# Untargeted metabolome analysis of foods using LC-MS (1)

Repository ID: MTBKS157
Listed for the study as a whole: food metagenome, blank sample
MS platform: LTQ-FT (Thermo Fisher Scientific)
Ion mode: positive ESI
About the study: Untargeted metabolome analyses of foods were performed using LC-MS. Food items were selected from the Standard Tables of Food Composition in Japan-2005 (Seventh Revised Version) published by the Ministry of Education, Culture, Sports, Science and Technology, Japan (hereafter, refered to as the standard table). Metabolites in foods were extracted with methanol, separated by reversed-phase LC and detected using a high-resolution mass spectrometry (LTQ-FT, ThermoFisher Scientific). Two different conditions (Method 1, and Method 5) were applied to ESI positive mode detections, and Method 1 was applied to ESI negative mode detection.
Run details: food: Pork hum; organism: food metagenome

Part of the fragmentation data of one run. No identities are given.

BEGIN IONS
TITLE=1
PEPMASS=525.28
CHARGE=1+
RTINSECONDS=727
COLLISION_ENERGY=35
263.01 100
393.08 19
393.78 78
END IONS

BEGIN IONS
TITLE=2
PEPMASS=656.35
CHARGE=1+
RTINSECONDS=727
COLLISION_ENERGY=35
197.01 7
265.05 16
312.22 8
332.37 17
348.52 56
349.80 15
394.23 18
482.79 15
520.90 34
524.80 100
END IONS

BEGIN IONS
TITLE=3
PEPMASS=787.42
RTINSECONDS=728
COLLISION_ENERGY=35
223.55 100
293.93 73
398.42 48
539.17 92
768.87 31
END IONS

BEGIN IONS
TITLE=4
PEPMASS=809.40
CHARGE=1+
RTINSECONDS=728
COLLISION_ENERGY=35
295.52 28
677.86 100
773.06 17
809.31 36
END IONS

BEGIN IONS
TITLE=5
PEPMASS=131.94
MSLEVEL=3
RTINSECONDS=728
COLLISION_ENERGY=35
89.95 100
END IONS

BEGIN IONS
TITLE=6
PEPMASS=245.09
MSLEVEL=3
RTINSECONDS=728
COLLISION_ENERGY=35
156.96 100
184.85 59
227.65 72
END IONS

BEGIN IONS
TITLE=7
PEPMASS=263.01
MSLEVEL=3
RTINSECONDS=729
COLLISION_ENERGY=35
132.06 100
END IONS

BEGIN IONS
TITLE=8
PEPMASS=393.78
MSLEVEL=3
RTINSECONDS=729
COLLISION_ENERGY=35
134.24 100
END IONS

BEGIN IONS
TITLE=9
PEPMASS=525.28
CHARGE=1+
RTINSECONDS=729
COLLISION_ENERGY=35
262.93 100
393.15 24
393.78 71
END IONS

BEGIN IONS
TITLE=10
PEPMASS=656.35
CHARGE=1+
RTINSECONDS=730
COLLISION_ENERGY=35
198.39 35
309.95 19
348.10 14
349.12 58
393.91 19
482.57 22
493.68 99
524.92 100
612.38 26
638.33 99
END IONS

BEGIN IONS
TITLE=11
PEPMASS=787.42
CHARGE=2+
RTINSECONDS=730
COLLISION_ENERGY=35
621.44 27
969.55 73
1039.58 20
1235.58 100
1313.76 38
END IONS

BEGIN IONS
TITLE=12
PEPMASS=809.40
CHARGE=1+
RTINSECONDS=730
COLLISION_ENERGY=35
434.95 57
609.71 100
792.68 60
809.24 72
END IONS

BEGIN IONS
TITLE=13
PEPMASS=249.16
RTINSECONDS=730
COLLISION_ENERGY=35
117.95 100
END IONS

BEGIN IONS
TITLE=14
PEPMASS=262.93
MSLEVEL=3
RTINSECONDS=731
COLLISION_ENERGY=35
132.00 100
END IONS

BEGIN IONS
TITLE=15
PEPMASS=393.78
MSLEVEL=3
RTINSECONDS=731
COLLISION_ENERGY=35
263.11 100
END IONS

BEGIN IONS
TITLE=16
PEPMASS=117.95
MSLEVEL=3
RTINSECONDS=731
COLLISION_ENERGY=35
57.85 37
59.04 100
END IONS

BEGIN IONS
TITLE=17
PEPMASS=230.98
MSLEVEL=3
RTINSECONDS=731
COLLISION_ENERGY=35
169.00 6
170.06 67
185.17 24
203.17 76
213.00 100
END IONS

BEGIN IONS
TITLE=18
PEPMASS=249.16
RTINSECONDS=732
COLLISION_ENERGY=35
117.97 100
END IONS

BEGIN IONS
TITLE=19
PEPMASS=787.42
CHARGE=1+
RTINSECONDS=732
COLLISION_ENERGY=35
432.44 37
440.39 10
656.10 100
658.40 12
769.34 26
770.52 27
771.57 21
END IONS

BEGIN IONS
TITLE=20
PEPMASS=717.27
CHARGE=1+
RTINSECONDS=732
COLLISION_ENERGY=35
392.85 74
419.37 98
529.29 93
548.59 63
555.27 65
579.56 70
585.93 100
606.22 80
651.58 100
671.11 78
END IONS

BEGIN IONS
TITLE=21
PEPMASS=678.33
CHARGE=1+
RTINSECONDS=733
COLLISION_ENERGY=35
227.14 16
287.44 20
334.09 29
373.35 15
416.11 71
436.26 14
524.39 33
546.93 100
573.62 14
633.79 14
END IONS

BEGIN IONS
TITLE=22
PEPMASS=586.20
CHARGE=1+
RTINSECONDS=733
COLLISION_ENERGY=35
263.03 8
455.04 100
567.98 10
END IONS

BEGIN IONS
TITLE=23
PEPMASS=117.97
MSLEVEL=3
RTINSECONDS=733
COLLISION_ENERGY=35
58.03 100
58.82 13
END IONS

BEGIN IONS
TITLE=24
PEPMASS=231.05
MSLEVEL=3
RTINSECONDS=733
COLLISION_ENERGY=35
130.00 17
187.93 59
203.53 43
213.04 100
END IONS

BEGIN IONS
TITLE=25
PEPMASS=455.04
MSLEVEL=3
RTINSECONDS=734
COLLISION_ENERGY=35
131.99 81
324.11 6
436.92 100
END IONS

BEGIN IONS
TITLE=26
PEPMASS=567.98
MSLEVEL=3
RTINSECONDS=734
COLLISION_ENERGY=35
248.13 11
263.19 22
328.31 8
350.04 100
407.93 21
END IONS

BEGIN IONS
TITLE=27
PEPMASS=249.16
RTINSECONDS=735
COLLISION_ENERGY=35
117.96 100
END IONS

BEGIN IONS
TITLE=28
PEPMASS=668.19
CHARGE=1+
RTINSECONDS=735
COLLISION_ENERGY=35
323.99 100
392.12 5
405.16 8
425.02 5
535.95 33
537.06 9
END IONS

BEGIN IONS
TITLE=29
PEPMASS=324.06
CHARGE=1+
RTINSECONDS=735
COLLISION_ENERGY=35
111.94 100
268.24 65
END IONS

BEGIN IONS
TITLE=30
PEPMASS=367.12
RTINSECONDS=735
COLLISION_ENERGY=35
205.09 100
END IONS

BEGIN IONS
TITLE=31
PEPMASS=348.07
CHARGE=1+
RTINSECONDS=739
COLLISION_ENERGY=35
119.02 5
135.91 100
END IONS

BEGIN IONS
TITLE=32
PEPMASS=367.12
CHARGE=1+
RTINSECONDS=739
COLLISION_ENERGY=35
205.07 100
END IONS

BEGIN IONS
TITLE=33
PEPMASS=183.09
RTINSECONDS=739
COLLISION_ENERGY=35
128.97 11
146.90 53
164.89 100
END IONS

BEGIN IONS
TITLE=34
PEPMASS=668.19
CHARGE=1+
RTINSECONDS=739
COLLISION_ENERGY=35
321.06 6
324.04 100
392.11 21
408.25 5
486.09 4
END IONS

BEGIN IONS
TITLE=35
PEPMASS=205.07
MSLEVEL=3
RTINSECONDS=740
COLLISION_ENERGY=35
154.21 100
END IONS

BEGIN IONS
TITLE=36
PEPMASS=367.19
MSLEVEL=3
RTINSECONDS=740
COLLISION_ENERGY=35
205.15 100
277.40 6
END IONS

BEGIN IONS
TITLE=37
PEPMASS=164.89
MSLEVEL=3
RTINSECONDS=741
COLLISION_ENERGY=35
129.00 22
146.92 100
END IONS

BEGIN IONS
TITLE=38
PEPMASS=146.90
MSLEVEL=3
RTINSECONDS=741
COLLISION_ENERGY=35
68.90 100
129.01 40
END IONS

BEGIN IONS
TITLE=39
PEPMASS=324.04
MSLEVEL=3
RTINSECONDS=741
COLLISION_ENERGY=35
111.95 100
167.88 11
225.98 19
233.83 5
306.16 8
END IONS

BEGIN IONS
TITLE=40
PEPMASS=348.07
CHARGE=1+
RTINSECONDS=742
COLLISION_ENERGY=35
135.94 100
END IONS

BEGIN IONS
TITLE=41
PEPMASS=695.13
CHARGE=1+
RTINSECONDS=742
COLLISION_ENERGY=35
348.17 100
END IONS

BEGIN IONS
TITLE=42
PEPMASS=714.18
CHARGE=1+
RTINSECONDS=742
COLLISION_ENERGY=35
367.25 100
368.53 4
369.19 5
END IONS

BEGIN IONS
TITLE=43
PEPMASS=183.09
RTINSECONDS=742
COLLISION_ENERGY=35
128.95 10
146.83 49
164.87 100
END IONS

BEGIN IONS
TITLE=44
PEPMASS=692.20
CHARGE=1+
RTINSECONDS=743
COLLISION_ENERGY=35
346.09 23
347.16 21
348.09 9
350.14 8
367.27 55
368.18 20
509.30 43
529.26 100
530.23 24
674.09 15
END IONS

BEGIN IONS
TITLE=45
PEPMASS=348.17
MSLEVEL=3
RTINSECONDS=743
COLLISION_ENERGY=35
118.87 6
135.95 100
END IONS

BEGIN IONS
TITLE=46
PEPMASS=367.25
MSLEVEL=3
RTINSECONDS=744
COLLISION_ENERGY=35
205.10 100
END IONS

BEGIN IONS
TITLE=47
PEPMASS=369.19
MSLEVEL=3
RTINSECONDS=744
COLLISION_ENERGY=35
205.17 9
256.96 100
258.02 5
326.17 8
351.17 37
END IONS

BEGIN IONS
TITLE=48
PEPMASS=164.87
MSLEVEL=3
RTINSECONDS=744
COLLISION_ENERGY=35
128.97 28
146.96 100
END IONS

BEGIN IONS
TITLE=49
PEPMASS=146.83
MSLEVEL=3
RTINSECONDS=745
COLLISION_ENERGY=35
68.89 100
84.73 13
110.92 14
129.04 45
END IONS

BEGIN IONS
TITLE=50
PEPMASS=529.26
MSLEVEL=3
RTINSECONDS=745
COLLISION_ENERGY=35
205.23 10
347.14 14
367.28 100
368.08 31
523.50 17
END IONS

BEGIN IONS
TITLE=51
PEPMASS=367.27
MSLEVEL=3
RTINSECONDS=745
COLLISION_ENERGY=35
205.01 56
226.41 100
343.23 34
END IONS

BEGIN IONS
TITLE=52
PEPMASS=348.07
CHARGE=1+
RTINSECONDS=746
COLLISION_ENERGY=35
135.93 100
END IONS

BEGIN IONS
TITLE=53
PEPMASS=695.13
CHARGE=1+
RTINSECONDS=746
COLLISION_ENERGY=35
348.06 100
370.15 7
END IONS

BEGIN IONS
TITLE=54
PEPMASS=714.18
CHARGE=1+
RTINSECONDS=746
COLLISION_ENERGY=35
367.17 100
368.38 6
369.13 6
370.17 4
END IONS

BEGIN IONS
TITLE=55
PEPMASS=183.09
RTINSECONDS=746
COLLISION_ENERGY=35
129.00 11
146.90 50
164.91 100
END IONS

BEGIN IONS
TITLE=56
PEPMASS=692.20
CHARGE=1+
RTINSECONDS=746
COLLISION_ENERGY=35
345.08 11
346.15 18
347.18 20
367.24 48
368.13 27
369.03 8
509.23 26
510.35 12
529.28 100
530.26 35
END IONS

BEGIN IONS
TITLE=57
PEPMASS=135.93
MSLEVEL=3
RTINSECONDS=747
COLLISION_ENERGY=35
136.11 100
END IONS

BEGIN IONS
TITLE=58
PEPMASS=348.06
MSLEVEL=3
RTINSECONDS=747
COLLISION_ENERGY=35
118.93 5
136.00 100
END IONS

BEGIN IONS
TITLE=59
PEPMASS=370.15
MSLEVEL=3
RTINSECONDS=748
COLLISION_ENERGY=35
158.01 51
235.22 100
250.27 9
END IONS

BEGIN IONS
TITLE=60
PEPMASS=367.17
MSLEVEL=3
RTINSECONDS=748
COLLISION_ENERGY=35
205.12 100
END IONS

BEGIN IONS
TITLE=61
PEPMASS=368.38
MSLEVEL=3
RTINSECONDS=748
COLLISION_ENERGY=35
206.44 19
238.95 58
256.80 52
350.15 100
END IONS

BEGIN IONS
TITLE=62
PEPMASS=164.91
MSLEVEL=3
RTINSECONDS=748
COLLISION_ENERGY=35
128.93 30
146.95 100
END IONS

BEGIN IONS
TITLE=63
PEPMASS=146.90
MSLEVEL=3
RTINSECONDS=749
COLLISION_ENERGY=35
68.85 100
82.82 17
94.66 5
110.89 22
128.95 75
END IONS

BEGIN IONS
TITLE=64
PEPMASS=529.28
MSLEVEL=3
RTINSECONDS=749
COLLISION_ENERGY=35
347.27 61
367.29 100
368.17 44
469.13 22
517.71 5
END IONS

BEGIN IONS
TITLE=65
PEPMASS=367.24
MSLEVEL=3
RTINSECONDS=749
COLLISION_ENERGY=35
98.71 52
205.08 79
206.07 90
350.18 100
END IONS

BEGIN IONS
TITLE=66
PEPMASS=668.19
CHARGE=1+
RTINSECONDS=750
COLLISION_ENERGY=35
324.05 100
486.20 5
END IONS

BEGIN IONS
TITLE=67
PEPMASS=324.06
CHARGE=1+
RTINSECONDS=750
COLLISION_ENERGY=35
111.98 100
226.08 9
268.21 51
END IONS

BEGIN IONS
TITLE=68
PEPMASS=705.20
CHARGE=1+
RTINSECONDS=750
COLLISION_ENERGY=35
361.20 6
367.20 100
647.19 11
END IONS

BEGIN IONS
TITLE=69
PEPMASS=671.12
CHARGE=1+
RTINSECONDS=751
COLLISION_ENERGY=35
348.04 100
652.90 11
END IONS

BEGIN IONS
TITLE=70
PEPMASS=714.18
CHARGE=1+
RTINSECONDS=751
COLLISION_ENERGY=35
350.06 5
367.15 100
368.15 12
369.14 18
END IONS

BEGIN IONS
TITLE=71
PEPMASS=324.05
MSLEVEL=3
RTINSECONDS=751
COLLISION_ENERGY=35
111.97 100
226.08 26
END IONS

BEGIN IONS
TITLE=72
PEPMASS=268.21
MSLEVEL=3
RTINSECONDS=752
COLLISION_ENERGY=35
212.04 100
252.19 4
END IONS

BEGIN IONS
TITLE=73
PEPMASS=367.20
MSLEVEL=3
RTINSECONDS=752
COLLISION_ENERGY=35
205.00 100
END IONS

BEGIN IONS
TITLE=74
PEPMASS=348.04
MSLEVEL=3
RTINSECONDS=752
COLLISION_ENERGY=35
135.93 100
END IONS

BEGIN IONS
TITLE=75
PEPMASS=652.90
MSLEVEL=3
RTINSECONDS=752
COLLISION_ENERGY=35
348.22 100
END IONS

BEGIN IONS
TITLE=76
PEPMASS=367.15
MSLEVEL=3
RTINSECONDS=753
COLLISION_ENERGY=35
205.07 100
END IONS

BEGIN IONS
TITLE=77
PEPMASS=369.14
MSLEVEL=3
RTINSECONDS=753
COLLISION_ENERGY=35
205.01 20
257.13 68
258.23 7
351.04 100
END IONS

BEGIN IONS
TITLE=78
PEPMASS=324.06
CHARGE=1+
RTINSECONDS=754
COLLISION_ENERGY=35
111.91 100
226.09 10
268.12 48
END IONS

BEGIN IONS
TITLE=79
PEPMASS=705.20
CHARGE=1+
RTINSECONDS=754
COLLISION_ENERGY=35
360.90 5
362.90 5
367.28 100
647.08 4
668.96 5
670.47 5
687.57 6
688.18 6
END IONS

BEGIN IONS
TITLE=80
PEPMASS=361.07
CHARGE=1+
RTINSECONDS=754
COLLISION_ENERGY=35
184.99 5
199.03 100
END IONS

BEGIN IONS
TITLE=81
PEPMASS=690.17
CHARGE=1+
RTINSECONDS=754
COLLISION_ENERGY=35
346.09 100
367.26 8
509.31 6
529.33 9
680.80 5
END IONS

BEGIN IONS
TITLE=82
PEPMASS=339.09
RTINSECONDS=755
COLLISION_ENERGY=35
110.00 12
126.86 12
176.98 100
181.01 30
205.02 14
211.22 11
221.17 20
279.27 14
294.78 17
321.17 31
END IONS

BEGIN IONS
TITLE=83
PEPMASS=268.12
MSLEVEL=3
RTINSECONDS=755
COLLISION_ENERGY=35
212.12 100
252.22 10
END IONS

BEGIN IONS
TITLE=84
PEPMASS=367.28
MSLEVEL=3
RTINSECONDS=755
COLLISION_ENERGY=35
204.84 100
END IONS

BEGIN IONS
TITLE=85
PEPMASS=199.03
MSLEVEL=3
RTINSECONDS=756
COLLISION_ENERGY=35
180.91 100
END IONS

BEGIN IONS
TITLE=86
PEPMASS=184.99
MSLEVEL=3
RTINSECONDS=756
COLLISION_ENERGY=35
124.63 100
END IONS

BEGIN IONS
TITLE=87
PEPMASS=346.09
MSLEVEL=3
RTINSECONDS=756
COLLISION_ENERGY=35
134.05 37
226.19 100
235.06 66
248.01 21
328.16 69
END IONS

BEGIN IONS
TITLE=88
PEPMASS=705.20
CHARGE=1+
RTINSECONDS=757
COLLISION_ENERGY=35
361.18 11
367.27 100
386.10 4
607.23 5
669.23 6
695.63 13
END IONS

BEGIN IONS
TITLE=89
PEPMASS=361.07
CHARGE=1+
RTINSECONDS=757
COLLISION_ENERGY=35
185.06 5
199.05 100
END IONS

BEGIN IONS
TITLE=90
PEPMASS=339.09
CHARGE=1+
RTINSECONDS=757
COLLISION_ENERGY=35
210.00 46
243.22 62
292.19 33
315.41 42
321.03 86
322.18 100
323.72 36
326.05 69
329.56 45
333.38 31
END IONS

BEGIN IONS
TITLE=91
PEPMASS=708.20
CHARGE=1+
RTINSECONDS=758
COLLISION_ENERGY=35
239.34 5
361.17 100
363.53 34
364.18 100
370.08 40
383.11 9
578.21 5
609.31 9
685.53 6
690.65 5
END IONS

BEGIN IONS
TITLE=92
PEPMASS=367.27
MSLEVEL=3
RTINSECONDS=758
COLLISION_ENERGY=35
205.05 100
323.16 5
END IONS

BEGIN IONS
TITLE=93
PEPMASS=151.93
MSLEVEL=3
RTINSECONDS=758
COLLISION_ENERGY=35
108.93 12
109.85 12
135.05 100
END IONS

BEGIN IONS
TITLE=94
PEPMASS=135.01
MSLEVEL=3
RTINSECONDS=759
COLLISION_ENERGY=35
80.15 100
END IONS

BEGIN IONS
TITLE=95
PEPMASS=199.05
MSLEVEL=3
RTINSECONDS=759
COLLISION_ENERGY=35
81.93 36
118.33 14
172.36 100
END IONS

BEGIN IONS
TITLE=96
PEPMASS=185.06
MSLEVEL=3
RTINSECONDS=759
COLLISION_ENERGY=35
86.10 100
END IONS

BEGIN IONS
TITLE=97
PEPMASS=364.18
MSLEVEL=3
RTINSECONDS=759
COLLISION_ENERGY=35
134.79 9
151.96 100
169.98 11
290.22 6
END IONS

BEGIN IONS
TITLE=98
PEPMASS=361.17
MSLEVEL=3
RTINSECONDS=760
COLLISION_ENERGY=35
199.02 100
332.52 56
END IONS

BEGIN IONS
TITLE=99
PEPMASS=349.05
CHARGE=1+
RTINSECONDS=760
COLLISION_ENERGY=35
119.01 9
137.02 100
233.02 23
END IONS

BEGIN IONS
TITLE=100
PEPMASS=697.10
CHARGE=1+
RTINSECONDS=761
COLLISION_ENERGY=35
233.03 4
348.98 100
484.97 9
561.03 20
END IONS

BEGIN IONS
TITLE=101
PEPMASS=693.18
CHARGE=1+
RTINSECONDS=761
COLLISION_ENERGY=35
233.09 5
348.97 100
530.31 8
END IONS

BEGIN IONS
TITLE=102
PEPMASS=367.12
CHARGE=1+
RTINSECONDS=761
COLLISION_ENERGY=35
205.07 100
END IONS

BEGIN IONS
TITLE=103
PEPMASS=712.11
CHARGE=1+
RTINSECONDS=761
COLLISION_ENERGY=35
348.37 5
349.09 9
364.08 100
367.19 36
499.96 16
END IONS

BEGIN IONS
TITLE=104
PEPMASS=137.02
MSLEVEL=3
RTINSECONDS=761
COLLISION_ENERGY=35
119.08 100
END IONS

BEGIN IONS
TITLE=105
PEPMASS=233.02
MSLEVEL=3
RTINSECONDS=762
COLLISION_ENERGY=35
96.92 100
137.07 6
END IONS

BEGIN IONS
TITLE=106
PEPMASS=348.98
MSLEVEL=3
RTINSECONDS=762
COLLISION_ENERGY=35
119.05 7
136.98 100
233.07 29
END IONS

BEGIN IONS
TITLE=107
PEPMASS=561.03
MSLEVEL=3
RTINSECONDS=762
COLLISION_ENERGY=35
349.05 100
399.28 8
543.37 5
END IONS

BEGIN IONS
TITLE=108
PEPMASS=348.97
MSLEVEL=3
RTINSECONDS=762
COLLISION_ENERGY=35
118.92 7
137.03 100
232.92 15
END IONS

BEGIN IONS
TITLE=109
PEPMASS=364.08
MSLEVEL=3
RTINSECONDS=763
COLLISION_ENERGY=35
152.03 100
END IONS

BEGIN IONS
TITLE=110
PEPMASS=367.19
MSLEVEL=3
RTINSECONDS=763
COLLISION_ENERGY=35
205.10 100
END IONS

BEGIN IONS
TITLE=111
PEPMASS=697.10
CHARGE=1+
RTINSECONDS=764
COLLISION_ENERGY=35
348.97 100
484.83 13
560.81 18
END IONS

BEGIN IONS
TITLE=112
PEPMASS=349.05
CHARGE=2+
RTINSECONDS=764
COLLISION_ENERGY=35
118.87 10
136.91 100
233.02 27
END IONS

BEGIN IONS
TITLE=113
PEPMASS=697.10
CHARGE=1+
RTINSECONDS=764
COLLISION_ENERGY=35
348.98 100
350.04 6
484.81 13
560.82 24
END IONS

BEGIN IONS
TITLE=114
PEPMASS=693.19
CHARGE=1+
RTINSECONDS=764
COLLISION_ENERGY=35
348.96 100
END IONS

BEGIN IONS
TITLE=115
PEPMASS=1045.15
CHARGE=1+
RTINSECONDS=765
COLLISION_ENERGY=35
348.96 7
697.00 100
END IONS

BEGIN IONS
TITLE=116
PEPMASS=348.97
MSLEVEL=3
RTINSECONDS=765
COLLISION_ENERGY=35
118.85 8
136.93 100
233.07 17
END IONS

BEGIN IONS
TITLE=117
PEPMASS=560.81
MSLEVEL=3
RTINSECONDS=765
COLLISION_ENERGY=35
348.93 100
349.53 6
END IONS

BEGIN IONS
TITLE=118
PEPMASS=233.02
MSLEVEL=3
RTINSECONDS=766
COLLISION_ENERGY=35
77.25 5
97.01 100
137.23 8
END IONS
